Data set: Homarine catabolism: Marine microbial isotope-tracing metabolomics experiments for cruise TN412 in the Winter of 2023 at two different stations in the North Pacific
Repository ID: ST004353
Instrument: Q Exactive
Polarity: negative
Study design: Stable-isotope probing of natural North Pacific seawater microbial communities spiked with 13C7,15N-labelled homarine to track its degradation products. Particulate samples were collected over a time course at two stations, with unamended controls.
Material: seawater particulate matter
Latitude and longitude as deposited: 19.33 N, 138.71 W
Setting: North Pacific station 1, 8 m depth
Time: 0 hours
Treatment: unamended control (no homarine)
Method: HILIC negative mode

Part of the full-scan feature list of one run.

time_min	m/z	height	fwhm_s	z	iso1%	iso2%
24.53	116.024	2.7e5	29	-	-	-
24.53	860.382	2.4e5	12	-	-	-
24.53	115.014	1.9e5	30	-	-	-
24.55	135.030	2.9e5	20	-	-	-
24.55	81.990	1.7e5	6	-	-	-
24.55	376.882	1.7e5	14	-	-	-
24.55	115.039	1.6e5	5	-	-	-
24.56	549.319	3.6e5	19	-	-	-
24.56	402.372	2.6e5	16	-	-	-
24.56	708.772	2.5e5	6	-	-	-
24.56	71.013	2.2e5	9	-	-	-
24.56	237.932	1.7e5	5	-	-	-
24.56	109.003	1.5e5	28	-	-	-
24.58	655.790	5.1e5	16	-	-	-
24.58	76.003	3.5e5	48	-	-	-
24.58	104.024	2.2e5	30	-	-	-
24.58	87.008	2.0e5	30	-	-	-
24.58	226.054	1.6e5	23	-	-	-
24.59	443.355	2.3e5	12	-	-	-
24.59	129.091	2.0e5	6	-	-	-
24.61	524.831	3.8e5	13	-	-	-
24.61	516.832	2.7e5	8	-	-	-
24.61	496.837	2.3e5	15	-	-	-
24.61	165.041	1.7e5	27	-	-	-
24.62	87.019	2.1e5	8	-	-	-
24.62	112.003	1.9e5	6	-	-	-
24.64	61.001	4.6e5	16	-	-	-
24.64	84.008	4.0e5	29	-	-	-
24.64	357.386	3.3e5	18	2	72	-
24.64	337.888	3.1e5	10	-	-	-
24.64	674.779	2.7e5	6	-	-	-
24.64	727.762	2.7e5	6	-	-	-
24.64	171.067	1.6e5	24	-	-	-
24.64	417.856	1.5e5	8	-	-	-
24.65	94.029	5.2e5	13	-	-	-
24.65	283.906	4.4e5	17	-	-	-
24.65	463.350	4.1e5	17	2	60	-
24.65	135.019	3.3e5	49	-	-	-
24.65	458.860	2.2e5	7	-	-	-
24.65	127.014	1.6e5	24	-	-	-
24.65	226.978	9.8e4	7	-	-	-
24.67	337.390	3.0e5	16	-	-	-
24.67	239.930	2.0e5	9	-	-	-
24.67	61.115	1.9e5	14	-	-	-
24.67	284.905	1.5e5	7	-	-	-
24.67	450.843	1.0e5	4	-	-	-
24.68	304.902	1.7e5	10	-	-	-
24.68	115.039	1.1e5	5	-	-	-
24.70	182.955	2.6e5	17	-	-	-
24.70	291.896	1.7e5	8	-	-	-
24.70	344.878	1.3e5	8	-	-	-
24.70	146.986	8.2e4	7	-	-	-
24.72	286.923	4.2e5	17	-	-	-
24.72	61.001	3.9e5	20	-	-	-
24.72	92.049	1.4e5	24	-	-	-
24.72	353.896	1.4e5	8	-	-	-
24.72	251.422	1.1e5	12	-	-	-
24.72	206.057	8.3e4	8	-	-	-
24.73	72.008	4.1e5	47	-	-	-
24.73	73.028	3.0e5	26	-	-	-
24.73	142.025	6.0e4	15	-	-	-
24.75	114.019	4.6e5	40	-	-	-
24.75	378.874	3.0e5	14	-	-	-
24.75	181.958	2.4e5	15	-	-	-
24.75	79.029	1.8e5	22	-	-	-
24.75	222.915	1.7e5	16	-	-	-
24.75	143.045	1.7e5	26	-	-	-
24.75	117.020	1.2e5	8	-	-	-
24.75	112.014	1.0e5	8	-	-	-
24.75	220.950	6.5e4	6	-	-	-
24.75	325.892	5.9e4	8	-	-	-
24.76	93.033	2.2e5	29	-	-	-
24.76	292.905	1.1e5	6	-	-	-
24.76	215.074	1.0e5	18	-	-	-
24.76	112.998	8.6e4	10	-	-	-
24.76	141.001	7.1e4	18	-	-	-
24.76	93.019	7.0e4	6	-	-	-
24.76	118.004	6.8e4	9	-	-	-
24.76	108.044	6.7e4	16	-	-	-
24.76	87.027	5.8e4	13	-	-	-
24.78	101.023	1.3e5	28	-	-	-
24.78	206.937	1.2e5	12	-	-	-
24.78	115.039	1.1e5	14	-	-	-
24.78	83.000	9.0e4	17	-	-	-
24.78	408.855	7.1e4	8	-	-	-
24.78	188.046	5.3e4	12	-	-	-
24.79	138.030	4.5e5	42	-	-	-
24.79	126.019	1.7e5	25	-	-	-
24.79	89.023	1.0e5	19	-	-	-
24.79	61.988	9.1e4	11	-	-	-
24.79	129.055	8.0e4	12	-	-	-
24.79	130.014	6.2e4	13	-	-	-
24.79	171.138	5.0e4	10	-	-	-
24.81	117.020	9.1e4	6	-	-	-
24.82	416.842	1.8e5	9	-	-	-
24.82	456.835	6.7e4	9	-	-	-
24.82	238.949	5.6e4	8	-	-	-
24.84	310.878	3.4e5	9	-	-	-
24.84	350.871	1.9e5	10	-	-	-
24.84	141.966	1.3e5	14	-	-	-
24.84	172.976	6.9e4	8	-	-	-
24.84	90.019	6.8e4	14	-	-	-
24.84	450.841	4.8e4	6	-	-	-
24.86	61.037	4.5e4	8	-	-	-
24.87	110.035	4.2e5	6	-	-	-
24.87	99.008	5.7e4	17	-	-	-
24.87	135.944	5.2e4	11	-	-	-
24.89	105.045	5.4e5	4	-	-	-
24.89	61.002	1.7e5	5	-	-	-
24.89	214.082	8.9e4	11	-	-	-
24.89	171.041	4.8e4	11	-	-	-
24.90	80.964	3.8e5	9	-	-	-
24.90	432.817	7.9e4	4	-	-	-
24.90	116.928	7.3e4	11	-	-	-
24.92	90.970	4.9e5	13	-	-	-
24.92	120.056	3.4e5	18	-	-	-
24.92	102.019	1.9e5	19	-	-	-
24.92	85.028	8.9e4	21	-	-	-
24.92	134.981	5.1e4	5	-	-	-
24.92	147.019	4.9e4	11	-	-	-
24.92	180.932	4.4e4	7	-	-	-
24.93	115.050	1.3e5	21	-	-	-
24.93	138.019	9.7e4	20	-	-	-
24.95	72.992	4.7e5	30	-	-	-
24.95	90.009	4.2e5	7	-	-	-
24.95	82.040	3.7e5	8	-	-	-
24.95	100.003	3.3e5	22	-	-	-
24.95	84.008	3.1e5	9	-	-	-
24.95	84.019	2.8e5	9	-	-	-
24.95	112.039	2.4e5	31	-	-	-
24.95	88.003	1.1e5	10	-	-	-
